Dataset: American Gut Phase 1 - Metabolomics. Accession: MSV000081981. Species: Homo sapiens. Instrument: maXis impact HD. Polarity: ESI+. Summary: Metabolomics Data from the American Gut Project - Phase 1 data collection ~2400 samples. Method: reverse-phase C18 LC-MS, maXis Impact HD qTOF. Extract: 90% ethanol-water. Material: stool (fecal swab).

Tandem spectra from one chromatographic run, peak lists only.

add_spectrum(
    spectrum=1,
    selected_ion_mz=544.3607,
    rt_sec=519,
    peakList=[(98.1071,3),(99.0402,4),(108.0877,5),(115.0712,3),(117.0911,4),(160.0830,7),(165.0924,5),(165.1140,4),(181.1071,5),(186.1253,4),(227.1940,3),(234.1519,3),(253.1600,4),(256.1395,3),(299.0862,5),(300.2653,3),(311.2987,7),(342.1543,3),(353.1878,3),(377.2162,3),(389.2336,3),(438.2841,3),(482.3961,3),(485.2942,4),(508.2709,4),(528.5562,3),(541.2278,3),(541.4058,4),(541.8871,11),(542.3962,7),(544.3553,100)]
)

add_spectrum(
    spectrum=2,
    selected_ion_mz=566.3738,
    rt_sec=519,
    peakList=[(87.0472,5),(101.0587,5),(108.0572,6),(129.0920,5),(137.1045,5),(156.0995,6),(156.1166,5),(159.1118,4),(183.1155,5),(183.1698,4),(199.2035,4),(209.1974,4),(213.1593,7),(227.1994,19),(282.2792,13),(285.2388,5),(295.0949,5),(309.3192,6),(310.3159,10),(320.1748,6),(325.2240,4),(325.2608,5),(331.2432,8),(335.0234,4),(344.3054,5),(422.3039,7),(429.3719,6),(515.2993,4),(547.3644,5),(547.4086,9),(552.4320,9),(559.6459,5),(563.3706,13),(563.8837,5),(564.4351,5),(566.3738,100)]
)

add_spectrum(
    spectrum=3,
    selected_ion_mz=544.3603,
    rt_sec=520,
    peakList=[(114.0622,5),(115.0816,7),(120.9683,6),(158.0945,6),(160.0734,5),(175.1337,5),(180.1465,5),(200.1192,6),(205.1711,5),(209.1102,7),(215.1478,5),(227.1988,12),(233.1705,14),(244.1648,5),(256.2584,5),(272.2578,4),(273.0823,4),(273.1865,4),(351.2183,6),(386.1009,6),(438.3445,8),(462.3355,5),(468.1024,4),(490.3773,5),(510.4845,5),(528.4830,9),(541.3714,9),(541.4452,12),(542.3300,8),(544.3560,100)]
)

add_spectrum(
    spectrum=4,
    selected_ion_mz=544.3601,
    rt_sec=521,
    peakList=[(81.0264,3),(95.0331,4),(99.0826,6),(122.0689,4),(130.0755,5),(142.0269,7),(144.0742,3),(165.0865,3),(196.1724,3),(227.2025,6),(271.2556,3),(272.2610,4),(273.2523,4),(276.2044,3),(280.1214,4),(283.2545,3),(284.2763,4),(292.2306,4),(305.8722,5),(311.2941,3),(359.2785,4),(441.3362,3),(466.3950,3),(505.3229,3),(526.5016,3),(542.3225,4),(542.3776,4),(542.4919,3),(544.3624,100)]
)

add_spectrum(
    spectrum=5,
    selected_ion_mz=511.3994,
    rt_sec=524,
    peakList=[(95.0841,2),(96.0411,3),(97.0995,3),(115.0766,4),(142.0251,13),(162.9008,3),(179.1789,2),(184.0903,2),(205.1100,3),(215.1628,2),(223.2052,2),(227.1881,2),(237.2383,2),(245.0904,2),(253.2072,3),(256.2626,4),(270.3233,5),(282.3006,3),(334.1150,3),(339.2877,2),(351.2999,3),(369.3511,2),(421.2679,3),(448.9987,3),(460.7854,2),(465.3778,2),(479.4560,2),(490.4530,3),(508.5378,6),(508.5850,10),(509.1991,4),(509.3935,3),(509.5509,9),(509.5849,8),(509.7754,2),(511.3971,100)]
)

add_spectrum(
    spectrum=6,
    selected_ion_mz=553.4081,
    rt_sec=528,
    peakList=[(81.0301,2),(86.0973,1),(95.0844,1),(117.0918,8),(132.9201,1),(157.0999,1),(175.1334,5),(186.1258,2),(186.9783,2),(191.1444,1),(200.1399,1),(204.1538,1),(217.1937,2),(221.1452,1),(233.1779,3),(235.1550,1),(254.2408,1),(263.2626,1),(270.2946,1),(283.2584,2),(291.2233,2),(295.2810,1),(297.2675,1),(299.2501,1),(299.2688,1),(301.1979,1),(381.3210,1),(389.2649,2),(430.3703,1),(447.2845,1),(509.4071,1),(534.4910,2),(550.4561,2),(550.6218,2),(551.6404,1),(553.4068,100)]
)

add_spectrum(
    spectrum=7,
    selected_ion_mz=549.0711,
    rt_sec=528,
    peakList=[(89.0485,15),(108.0848,31),(115.0739,30),(117.0904,100),(120.1472,14),(135.1013,13),(137.1031,17),(146.1058,15),(163.1515,12),(171.1415,21),(175.1407,33),(182.9112,14),(189.1654,15),(198.1462,18),(212.0361,13),(215.1577,13),(227.2155,20),(233.1764,64),(243.2052,12),(247.1268,15),(254.2453,14),(255.2383,24),(260.2398,15),(264.2580,15),(290.0862,24),(291.2192,14),(339.3187,19),(436.2399,13),(471.9496,17),(491.1819,17),(493.9981,18),(529.0259,13),(531.3978,13),(546.3873,17),(546.4509,14),(547.3847,18)]
)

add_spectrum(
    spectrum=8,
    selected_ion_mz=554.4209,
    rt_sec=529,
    peakList=[(81.0325,16),(108.0839,16),(109.1050,30),(115.0785,36),(117.0920,100),(118.1026,23),(142.0285,17),(146.1116,18),(175.1314,91),(186.1241,52),(217.1952,18),(227.2047,22),(233.1672,43),(244.1682,51),(249.2546,21),(262.2545,26),(265.2324,17),(271.1974,16),(276.2095,16),(282.2805,28),(291.2133,69),(295.2794,21),(296.2654,37),(302.6925,17),(315.3118,20),(370.1174,16),(429.2710,23),(448.3604,21),(472.3699,22),(487.3366,21),(494.4084,20),(510.4417,22),(534.4803,21),(535.0320,29),(537.4697,30),(554.4130,50)]
)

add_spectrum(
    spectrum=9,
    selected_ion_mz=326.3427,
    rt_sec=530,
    peakList=[(149.1318,6),(163.0582,5),(229.1227,7),(237.2272,7),(253.1366,5),(267.0013,6),(269.1154,6),(283.0439,5),(291.2598,5),(311.3032,7),(324.8370,9),(326.3450,100)]
)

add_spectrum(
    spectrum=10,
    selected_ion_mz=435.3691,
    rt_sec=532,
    peakList=[(81.0669,4),(98.9838,100),(116.9942,4),(174.1331,4),(196.0033,2),(197.0070,3),(219.1736,5),(230.1959,4),(242.2797,3),(265.2346,4),(267.1769,10),(270.2890,3),(321.2824,3),(392.2209,3),(421.3734,3),(433.3103,3),(433.3731,3)]
)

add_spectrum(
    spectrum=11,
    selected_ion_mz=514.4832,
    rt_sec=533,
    peakList=[(80.0573,2),(87.0434,5),(95.0871,2),(127.1133,5),(139.1122,2),(141.1677,3),(142.0258,8),(156.1440,3),(160.0773,25),(161.0827,5),(212.2377,9),(224.2022,2),(224.2366,23),(225.2337,3),(239.1201,3),(242.2489,26),(243.2545,8),(244.2547,4),(257.2581,2),(260.2778,5),(267.1371,3),(272.2568,8),(272.3280,3),(299.2385,4),(335.2282,3),(419.2311,3),(450.4324,5),(478.4574,5),(479.4668,5),(496.4722,62),(497.4100,3),(497.4775,21),(498.4802,3),(510.7549,3),(511.4363,3),(514.4868,100)]
)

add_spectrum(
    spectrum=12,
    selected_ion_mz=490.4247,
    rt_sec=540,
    peakList=[(87.0431,4),(95.0864,5),(98.9810,7),(123.0812,5),(136.0527,6),(145.0504,4),(151.0763,85),(152.0777,14),(153.0830,9),(166.0857,6),(168.1028,30),(169.1049,9),(177.1679,5),(180.0742,4),(203.1804,6),(222.0764,4),(236.2358,8),(267.1274,3),(267.1668,6),(287.1055,4),(314.2838,6),(340.0109,4),(376.1366,4),(414.1554,3),(416.3739,3),(463.3766,4),(473.4023,7),(487.2476,4),(487.3249,17),(487.4785,6),(488.3244,9),(488.3651,6),(488.4230,4),(490.4229,100)]
)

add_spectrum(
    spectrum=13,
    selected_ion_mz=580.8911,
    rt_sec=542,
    peakList=[(81.0713,17),(117.0863,29),(137.1310,26),(157.1263,19),(167.1158,26),(173.9167,21),(186.1442,19),(186.9338,14),(228.2054,18),(244.1661,46),(247.8270,14),(273.1849,22),(280.2648,31),(302.2128,26),(323.7277,21),(324.2878,24),(341.3503,14),(349.2585,16),(368.9707,14),(397.3456,15),(404.2117,16),(435.3569,14),(438.3110,17),(458.2916,17),(543.4751,17),(561.4827,29),(563.5706,24),(566.5458,14),(577.4919,18),(577.9064,24),(578.4097,21),(579.2484,31),(580.8863,100)]
)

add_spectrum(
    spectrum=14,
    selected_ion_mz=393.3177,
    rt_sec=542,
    peakList=[(109.1012,8),(132.0983,8),(137.1319,6),(149.0251,7),(155.0793,7),(171.1107,8),(211.1516,5),(212.1053,5),(223.1488,13),(235.1303,7),(241.1598,12),(241.1955,5),(253.1613,10),(268.1450,10),(268.1850,28),(269.1792,8),(287.0429,11),(301.0753,10),(307.1998,5),(309.2324,7),(331.1848,6),(348.0169,6),(377.3042,5),(393.3179,100)]
)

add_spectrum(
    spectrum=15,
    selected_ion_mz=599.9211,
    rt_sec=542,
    peakList=[(83.0475,48),(84.0851,52),(115.0752,49),(117.0886,36),(123.1193,43),(135.1191,93),(146.9152,35),(159.1250,52),(166.0855,54),(166.8829,46),(175.1295,58),(200.1748,57),(202.1436,67),(203.1270,43),(205.1032,39),(207.0965,41),(213.0105,38),(223.1493,45),(227.1763,54),(227.1991,80),(244.1693,43),(246.1447,43),(255.2352,100),(256.2429,58),(263.1947,38),(281.3013,39),(283.2589,48),(315.3016,39),(331.2065,48),(339.1862,41),(374.2341,43),(380.2424,38),(502.3251,39),(547.3852,59),(597.4349,58),(599.9233,80)]
)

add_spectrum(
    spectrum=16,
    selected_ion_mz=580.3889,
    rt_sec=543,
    peakList=[(96.0880,4),(115.0747,4),(123.0861,4),(133.1029,7),(147.1179,6),(161.1298,5),(163.0829,4),(175.1313,3),(186.1314,6),(217.1959,6),(227.1999,13),(228.2041,4),(228.8119,4),(233.1781,4),(250.8203,3),(251.1507,4),(255.2354,10),(256.2348,6),(265.2509,4),(282.2883,3),(283.2864,5),(324.2922,8),(341.3153,4),(351.2154,3),(360.2552,4),(395.9790,3),(409.2642,4),(437.2857,4),(449.2976,3),(463.3879,4),(536.5311,4),(561.4874,10),(565.7634,5),(577.4921,4),(578.3952,4),(580.3900,100)]
)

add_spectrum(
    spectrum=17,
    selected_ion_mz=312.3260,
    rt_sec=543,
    peakList=[(95.0864,4),(137.1325,5),(227.0843,4),(268.3039,5),(270.2809,4),(271.1681,6),(274.1208,3),(274.8862,5),(310.3356,5),(312.3292,100)]
)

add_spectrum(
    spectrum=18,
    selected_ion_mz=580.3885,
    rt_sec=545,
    peakList=[(97.1034,10),(99.0833,8),(101.0730,10),(133.0628,9),(137.0943,9),(143.1096,9),(149.0998,19),(153.1597,9),(161.1256,9),(173.1111,9),(190.8960,15),(206.1423,10),(214.1304,8),(227.2012,56),(255.1557,11),(255.2027,12),(255.2247,8),(259.1695,10),(282.2813,39),(295.2787,9),(300.2371,8),(310.3152,12),(324.2938,9),(343.2217,9),(350.7196,9),(394.8600,9),(419.3440,11),(435.3519,11),(559.4650,10),(560.4847,14),(561.4970,10),(563.4835,15),(577.4118,12),(577.4716,9),(578.3904,11),(580.3905,100)]
)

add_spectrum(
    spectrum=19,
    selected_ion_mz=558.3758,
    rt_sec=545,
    peakList=[(87.0411,6),(95.0827,5),(123.0939,6),(124.0865,33),(125.0834,12),(126.0271,8),(152.0694,5),(163.0577,8),(163.1535,5),(227.1978,25),(250.0605,5),(255.2334,8),(265.1682,5),(265.2549,8),(279.2268,7),(283.1022,8),(283.2749,7),(285.1872,6),(289.2024,7),(375.3218,6),(387.2182,7),(439.2265,11),(477.2824,5),(490.3906,6),(503.3274,5),(517.2776,5),(519.4613,5),(536.3596,6),(537.5047,6),(540.3436,7),(540.4464,5),(542.0330,9),(542.4593,8),(547.3809,5),(555.5031,5),(558.3770,100)]
)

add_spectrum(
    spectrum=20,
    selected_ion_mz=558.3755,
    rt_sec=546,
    peakList=[(87.0448,7),(89.0638,7),(98.9828,7),(109.1012,8),(110.1031,8),(123.0888,7),(124.0884,37),(125.0878,10),(171.1387,7),(179.1818,6),(183.1227,9),(185.1549,8),(186.1639,10),(224.0486,7),(227.0416,6),(228.1699,10),(229.2037,6),(242.2441,6),(255.2115,9),(282.2734,7),(283.2655,7),(285.1559,6),(391.1972,17),(427.2690,6),(436.2347,6),(482.7025,9),(503.3258,8),(504.3280,10),(519.4734,6),(555.2822,7),(555.3675,6),(555.5672,9),(556.3649,8),(556.4006,7),(556.5341,14),(558.3749,100)]
)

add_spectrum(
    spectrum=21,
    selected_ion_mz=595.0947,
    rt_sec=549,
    peakList=[(81.0314,20),(99.0819,13),(117.0925,100),(130.0689,9),(131.0921,12),(137.1090,9),(149.1267,9),(156.0925,9),(166.0959,9),(167.0686,8),(173.1162,8),(175.1323,42),(186.1318,17),(206.1428,8),(227.2014,10),(233.1738,25),(234.1843,10),(244.1688,20),(255.2306,8),(258.1029,8),(262.1988,18),(263.2281,11),(266.1414,8),(291.2121,34),(310.3092,37),(311.3106,12),(313.2783,31),(337.2694,48),(338.7295,9),(349.2798,10),(385.0543,9),(398.1023,8),(429.2773,9),(515.3551,9),(575.5001,9),(593.5184,11)]
)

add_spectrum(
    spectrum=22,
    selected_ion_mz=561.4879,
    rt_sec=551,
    peakList=[(81.0696,3),(83.0604,1),(83.0860,2),(95.0858,3),(121.1033,2),(123.1173,2),(124.0845,3),(151.1473,1),(165.1620,1),(204.8017,2),(209.1552,2),(227.1960,2),(262.2529,1),(279.2289,5),(281.2957,18),(282.2801,82),(283.2833,10),(290.8319,1),(299.3060,11),(307.8152,1),(309.3253,10),(310.3106,100),(311.3149,6),(327.3000,2),(327.3367,18),(363.2238,1),(367.3507,1),(415.2270,1),(512.9882,1),(542.4960,2),(543.4717,1),(558.3799,2),(559.3798,6),(559.4721,2),(559.5128,1),(561.4882,22)]
)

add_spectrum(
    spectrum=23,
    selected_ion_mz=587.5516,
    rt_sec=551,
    peakList=[(87.0460,2),(98.9857,2),(109.0651,1),(115.0803,2),(117.0903,8),(118.0969,2),(119.0847,1),(145.0483,1),(146.1155,1),(167.0972,1),(170.0950,2),(175.1343,8),(191.1329,1),(203.1855,1),(213.1718,1),(233.1729,3),(243.1144,2),(249.1436,1),(252.2672,1),(253.2069,2),(325.1031,1),(326.2745,1),(329.3027,2),(334.2399,1),(337.2852,2),(349.2691,1),(352.2593,2),(465.4685,1),(500.7413,1),(566.4774,1),(583.4660,2),(584.3536,1),(584.4600,17),(584.7226,1),(585.4586,5),(587.5463,100)]
)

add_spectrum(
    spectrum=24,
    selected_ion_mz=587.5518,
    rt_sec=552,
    peakList=[(81.0329,1),(87.0450,2),(89.0604,1),(99.0807,4),(108.0822,1),(115.0696,1),(117.0886,4),(129.8368,1),(134.0743,1),(143.1109,1),(157.1236,1),(159.0684,2),(175.1330,5),(196.9839,2),(204.1579,2),(207.1470,2),(231.1352,1),(233.1767,4),(291.7234,2),(312.2998,3),(313.2620,1),(342.2420,1),(345.2325,1),(348.2523,1),(349.9639,1),(352.2503,1),(353.2506,2),(361.2866,2),(375.1538,1),(458.3517,1),(483.3442,2),(541.3613,2),(558.0045,2),(584.4586,16),(585.4670,7),(587.5476,100)]
)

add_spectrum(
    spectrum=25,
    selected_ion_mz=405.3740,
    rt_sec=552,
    peakList=[(95.0845,6),(107.0538,4),(109.1007,10),(111.0444,7),(163.0958,5),(174.1946,7),(218.0674,6),(403.3568,12),(403.4001,6),(405.3731,100)]
)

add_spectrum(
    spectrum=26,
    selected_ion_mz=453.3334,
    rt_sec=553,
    peakList=[(98.9792,6),(105.0737,5),(124.1255,10),(137.1336,5),(175.1185,6),(186.1948,4),(187.0360,53),(187.0843,3),(188.0475,5),(189.0393,5),(207.1750,5),(212.1530,6),(336.2656,6),(338.7653,4),(369.3219,5),(383.1951,4),(394.3607,4),(435.3463,5),(451.2243,17),(451.3710,4),(451.4028,6),(453.3373,100)]
)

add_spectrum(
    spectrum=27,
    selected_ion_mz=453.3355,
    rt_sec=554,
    peakList=[(89.0585,4),(121.1023,3),(125.0921,5),(157.0702,5),(157.1246,5),(187.0350,66),(188.0376,13),(201.1320,3),(209.0420,3),(227.1865,3),(284.8054,3),(288.2726,4),(296.2668,6),(312.9666,3),(317.2059,4),(324.3213,2),(341.1662,3),(390.1719,3),(395.0982,4),(415.3874,3),(451.3687,3),(453.3335,100)]
)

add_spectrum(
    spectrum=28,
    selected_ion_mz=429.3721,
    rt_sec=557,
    peakList=[(83.0873,4),(85.1035,4),(123.1202,5),(137.1337,4),(163.1130,8),(163.9913,3),(165.0897,43),(166.0956,4),(167.0718,24),(168.0217,4),(172.0880,3),(175.1095,3),(176.0830,4),(177.0879,4),(177.1278,3),(179.1067,4),(184.1301,3),(191.1098,6),(195.1055,3),(204.1117,4),(205.1194,3),(207.1022,8),(219.1414,5),(220.1090,3),(271.2479,3),(303.2364,3),(314.1174,3),(347.2553,4),(401.3356,3),(410.3743,3),(427.2272,3),(427.3056,13),(427.3513,6),(427.3838,6),(427.8639,3),(429.3700,100)]
)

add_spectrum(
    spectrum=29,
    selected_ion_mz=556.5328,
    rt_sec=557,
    peakList=[(114.0914,7),(124.0884,34),(125.0781,7),(137.1359,7),(203.1345,6),(252.2705,17),(253.2738,7),(255.2232,6),(256.2649,7),(263.2505,6),(264.2656,24),(268.2589,7),(270.2799,30),(270.3233,6),(271.2776,7),(272.2840,7),(283.3000,8),(286.2681,9),(313.2856,7),(411.4995,6),(428.2008,8),(445.3609,7),(447.3233,6),(498.2872,6),(513.3686,8),(520.5091,25),(521.5049,7),(535.4858,8),(536.5001,16),(538.5204,71),(539.5225,20),(542.4627,8),(553.3443,13),(554.4190,16),(554.4593,8),(556.5280,100)]
)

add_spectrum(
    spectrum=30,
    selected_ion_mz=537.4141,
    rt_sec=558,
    peakList=[(101.0687,2),(134.9917,3),(143.0831,3),(152.0142,4),(157.1146,2),(167.0745,2),(185.1571,2),(187.0365,2),(226.0583,2),(237.2135,3),(238.2637,4),(250.2536,6),(251.2454,4),(264.2607,3),(281.2935,5),(282.2773,12),(283.2849,5),(284.2909,7),(299.3164,3),(310.2675,2),(355.2917,2),(371.8264,2),(395.1013,3),(420.4326,2),(424.4597,3),(431.2430,3),(431.3438,4),(479.2437,2),(492.5008,4),(493.3309,2),(517.2471,2),(519.4996,2),(522.4800,3),(534.3502,3),(535.2601,3),(537.4138,100)]
)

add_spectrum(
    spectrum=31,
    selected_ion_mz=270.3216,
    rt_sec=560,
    peakList=[(85.1008,100),(102.0668,40),(107.0836,29),(148.0848,24),(202.1128,24),(211.0970,28),(211.1900,30),(230.1381,42),(231.1196,41),(251.1203,22)]
)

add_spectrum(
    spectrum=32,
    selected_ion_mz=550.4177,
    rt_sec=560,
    peakList=[(95.0865,5),(105.0725,12),(109.1027,5),(119.0877,12),(120.0941,6),(123.1194,8),(133.1045,12),(137.0991,5),(143.0866,9),(145.1002,11),(147.1155,10),(149.1312,10),(157.0980,18),(159.1175,10),(161.1337,12),(173.1352,12),(185.1348,6),(195.1217,9),(197.1266,9),(198.1392,6),(203.1685,5),(208.1318,6),(211.0417,5),(213.1713,5),(223.1526,5),(234.1362,5),(247.1488,6),(259.2046,8),(261.1583,9),(272.1820,5),(286.2347,5),(302.2783,5),(307.2474,5),(458.3548,27),(459.3578,8),(550.4175,100)]
)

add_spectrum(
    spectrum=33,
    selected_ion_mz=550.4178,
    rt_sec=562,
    peakList=[(81.0723,28),(95.0842,19),(107.0864,16),(119.0899,30),(121.1017,13),(131.0838,22),(143.0839,27),(145.1041,18),(146.1107,13),(157.1005,15),(158.1047,15),(159.1204,16),(167.1416,11),(173.1371,37),(174.1326,15),(175.1481,11),(178.0771,13),(183.1164,25),(185.1315,18),(193.1019,12),(196.1270,12),(217.1587,12),(224.1569,16),(227.1430,23),(249.1692,16),(264.2725,18),(265.1957,14),(266.1937,13),(272.2627,16),(458.3626,24),(459.3611,13),(460.3685,16),(532.5071,17),(534.4523,11),(536.5111,23),(550.4164,100)]
)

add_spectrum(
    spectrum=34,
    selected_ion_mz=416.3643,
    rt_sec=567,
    peakList=[(81.0700,2),(112.0497,1),(121.0944,1),(122.0751,3),(123.0791,1),(124.0743,1),(127.1461,1),(128.0774,1),(135.0854,1),(140.1577,2),(143.0834,1),(150.0676,24),(151.0758,60),(152.0813,9),(162.0674,1),(163.0691,1),(165.0897,2),(166.0963,1),(173.1301,1),(177.0940,8),(178.0945,3),(178.1700,2),(191.1057,12),(192.1079,2),(194.1598,1),(205.1229,5),(206.1345,1),(243.1739,1),(253.1943,1),(309.2847,2),(312.2596,1),(334.1474,2),(413.4423,1),(414.3239,2),(414.3741,6),(416.3642,100)]
)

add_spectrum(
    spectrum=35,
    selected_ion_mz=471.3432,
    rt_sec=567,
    peakList=[(104.9911,14),(105.9950,4),(119.0030,5),(137.0096,6),(190.0096,5),(196.0584,3),(206.0602,3),(213.1638,5),(368.3054,3),(411.3212,3),(419.2248,4),(423.3319,3),(457.3312,4),(457.3706,6),(468.3003,4),(468.4092,6),(468.5486,8),(469.2764,3),(469.3138,6),(469.4739,3),(471.3390,100)]
)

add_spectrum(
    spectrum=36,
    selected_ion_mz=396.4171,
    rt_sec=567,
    peakList=[(99.1158,3),(107.0774,3),(150.9191,5),(156.1272,2),(172.1709,4),(191.1826,3),(195.1317,4),(227.1427,3),(227.1930,5),(263.0705,4),(279.1292,5),(284.2950,3),(309.1260,2),(354.9777,3),(380.3370,3),(382.2867,4),(394.1829,3),(394.2128,5),(394.2444,3),(396.4204,100)]
)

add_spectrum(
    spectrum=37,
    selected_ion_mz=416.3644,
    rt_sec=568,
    peakList=[(83.0841,3),(95.0873,2),(123.0818,4),(124.0828,1),(133.0873,1),(133.1065,1),(135.0808,2),(137.0470,1),(147.0797,1),(149.0990,1),(150.0674,7),(151.0755,60),(152.0795,11),(159.0831,1),(162.0722,1),(163.0815,1),(163.1110,1),(164.1226,2),(165.0901,3),(175.0759,1),(177.0930,6),(178.1671,1),(187.0405,1),(190.0444,1),(191.1063,10),(192.1126,5),(192.1827,1),(205.1255,3),(210.1365,1),(219.1360,3),(220.1373,2),(346.6796,2),(369.2204,1),(414.3150,2),(414.3671,4),(416.3647,100)]
)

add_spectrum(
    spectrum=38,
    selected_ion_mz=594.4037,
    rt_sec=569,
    peakList=[(85.0998,2),(109.1020,2),(135.1175,2),(145.0994,2),(185.1315,2),(206.1177,2),(227.2015,3),(228.1983,3),(255.2339,5),(265.1670,2),(266.2939,2),(283.2620,3),(284.2642,3),(310.3043,6),(311.3034,2),(331.1821,2),(340.2877,2),(403.7759,2),(421.3081,2),(473.1973,1),(576.5689,3),(591.3641,2),(591.5024,3),(591.9248,4),(592.3745,2),(592.4295,8),(592.4896,4),(594.4045,100)]
)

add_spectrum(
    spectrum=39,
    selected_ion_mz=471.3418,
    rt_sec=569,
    peakList=[(104.9932,15),(117.0941,4),(161.1280,3),(165.0740,4),(207.0797,4),(227.1996,3),(234.0079,3),(277.2134,5),(302.3335,3),(335.2098,3),(382.3493,3),(400.3847,3),(406.1906,2),(411.3074,4),(427.2002,4),(428.3896,9),(432.3304,3),(457.3704,4),(467.5401,2),(468.2723,4),(468.5409,8),(469.3209,3),(469.3988,6),(471.3425,100)]
)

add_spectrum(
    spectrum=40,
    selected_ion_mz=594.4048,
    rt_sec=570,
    peakList=[(95.0875,2),(97.1033,2),(117.0936,2),(133.0864,2),(197.0758,2),(209.1167,2),(221.1341,2),(227.1983,4),(239.2514,1),(280.2411,2),(282.2787,2),(283.2661,2),(299.2675,1),(339.3013,2),(349.1849,1),(353.2645,2),(434.2961,1),(447.3712,1),(523.3380,2),(591.3505,2),(591.4030,2),(591.9244,5),(592.4350,2),(594.4058,100)]
)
